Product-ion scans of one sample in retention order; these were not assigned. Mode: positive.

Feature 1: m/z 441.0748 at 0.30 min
#Peak m/z, I
80.949, 100
82.945, 41
104.992, 4
135.000, 6
158.996, 8
165.015, 7
203.051, 36
204.057, 5
219.019, 6
225.033, 9
261.012, 31
262.016, 4
263.008, 13

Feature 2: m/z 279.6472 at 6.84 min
#Peak m/z, I
104.107, 66
112.992, 37
124.998, 26
130.999, 28
136.931, 26
149.014, 29
154.942, 29
162.946, 43
172.954, 17
180.959, 30
184.073, 100
198.968, 23
216.978, 20

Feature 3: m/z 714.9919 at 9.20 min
#Peak m/z, I
184.073, 12
239.237, 8
308.297, 4
313.277, 4
575.501, 5
577.518, 100
578.523, 29

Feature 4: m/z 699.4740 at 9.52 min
#Peak m/z, I
184.070, 10
339.290, 7
699.474, 100

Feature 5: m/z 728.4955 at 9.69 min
#Peak m/z, I
184.071, 79
589.518, 3
728.492, 100

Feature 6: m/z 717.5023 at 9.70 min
#Peak m/z, I
184.072, 100
265.250, 6
313.273, 4
389.247, 7
447.284, 4
575.501, 16
576.503, 4
577.516, 65
578.517, 27
579.524, 4
621.411, 5

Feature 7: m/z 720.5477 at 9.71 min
#Peak m/z, I
184.072, 100
185.075, 8
505.333, 4
576.503, 4
577.517, 52
578.517, 21
720.550, 11

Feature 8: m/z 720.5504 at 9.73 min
#Peak m/z, I
184.072, 100
185.076, 8
576.503, 5
577.518, 46
578.518, 18
720.546, 10

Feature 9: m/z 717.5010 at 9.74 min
#Peak m/z, I
184.072, 100
185.075, 5
575.501, 11
576.499, 5
577.515, 55
578.516, 19

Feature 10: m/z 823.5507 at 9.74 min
#Peak m/z, I
184.072, 17
641.546, 5
762.580, 5
820.193, 12
820.527, 6
820.861, 9
821.595, 10
823.552, 100

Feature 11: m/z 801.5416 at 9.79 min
#Peak m/z, I
184.071, 100
185.076, 6
623.503, 4
801.541, 44

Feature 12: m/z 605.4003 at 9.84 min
#Peak m/z, I
603.531, 6
605.396, 100

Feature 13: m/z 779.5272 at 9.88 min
#Peak m/z, I
184.072, 100
185.073, 5
776.166, 5
776.502, 7
776.838, 6
779.521, 15

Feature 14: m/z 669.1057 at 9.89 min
#Peak m/z, I
668.422, 8
668.664, 5
668.768, 100
669.102, 99
669.435, 71

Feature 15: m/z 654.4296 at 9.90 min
#Peak m/z, I
654.091, 83
654.428, 100
654.763, 51
654.829, 4

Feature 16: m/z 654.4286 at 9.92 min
#Peak m/z, I
654.092, 88
654.427, 100
654.761, 72

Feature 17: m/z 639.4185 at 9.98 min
#Peak m/z, I
523.314, 4
639.416, 100

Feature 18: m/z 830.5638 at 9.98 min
#Peak m/z, I
117.086, 4
184.071, 20
283.017, 9
551.492, 3
645.574, 10
646.578, 6
647.591, 4
745.469, 11
746.470, 4
830.560, 100

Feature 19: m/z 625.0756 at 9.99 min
#Peak m/z, I
477.985, 4
540.001, 12
622.023, 100
623.026, 19

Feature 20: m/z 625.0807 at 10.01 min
#Peak m/z, I
477.984, 4
540.000, 12
622.023, 100
623.026, 19

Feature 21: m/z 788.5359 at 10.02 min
#Peak m/z, I
184.071, 100
185.074, 9
603.529, 51
604.533, 22
605.539, 5
786.531, 6
787.033, 6

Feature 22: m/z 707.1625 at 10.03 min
#Peak m/z, I
184.071, 34
223.057, 3
224.066, 3
266.996, 3
287.001, 3
299.060, 4
301.054, 3
339.289, 5
340.288, 9
355.068, 6
356.068, 4
357.065, 8
359.026, 2
361.026, 4
362.024, 2
565.517, 4
566.521, 3
703.455, 9
703.794, 7
704.131, 4
704.457, 2
707.163, 100

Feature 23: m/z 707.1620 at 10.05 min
#Peak m/z, I
95.085, 4
184.071, 100
185.074, 8
203.052, 5
266.281, 6
339.285, 18
340.290, 16
341.293, 8
356.063, 5
357.059, 6
565.504, 7
688.439, 4
703.458, 18
703.792, 21
704.128, 8
707.163, 79

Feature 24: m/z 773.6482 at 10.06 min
#Peak m/z, I
184.071, 100
185.076, 5
629.544, 17
630.548, 11

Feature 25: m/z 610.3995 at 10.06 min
#Peak m/z, I
283.271, 4
610.400, 100

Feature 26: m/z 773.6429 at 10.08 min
#Peak m/z, I
184.071, 100
185.076, 6
629.544, 22
630.547, 10

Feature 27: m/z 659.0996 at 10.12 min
#Peak m/z, I
658.764, 84
659.096, 100
659.432, 54

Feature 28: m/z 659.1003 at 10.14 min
#Peak m/z, I
658.763, 100
659.097, 97
659.431, 57

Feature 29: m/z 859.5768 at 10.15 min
#Peak m/z, I
207.995, 7
283.015, 36
284.021, 3
415.170, 2
441.298, 3
577.514, 11
578.507, 3
601.519, 2
603.529, 14
604.527, 2
653.542, 3
857.178, 3
859.576, 100

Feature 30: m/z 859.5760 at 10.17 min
#Peak m/z, I
207.995, 11
265.254, 3
283.016, 60
284.022, 3
441.294, 13
442.291, 4
577.514, 7
578.512, 6
599.486, 2
603.529, 15
604.533, 11
617.503, 3
671.594, 3
857.166, 3
859.575, 100

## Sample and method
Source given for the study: food metagenome
Acquired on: maXis
Extract: ethanol-water (9:1)
Material: Egg_white_only_raw
Setting: liquid
Method: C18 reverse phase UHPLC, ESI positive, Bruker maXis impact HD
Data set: GFOP - Food - Beverage - Data set 1
Keywords: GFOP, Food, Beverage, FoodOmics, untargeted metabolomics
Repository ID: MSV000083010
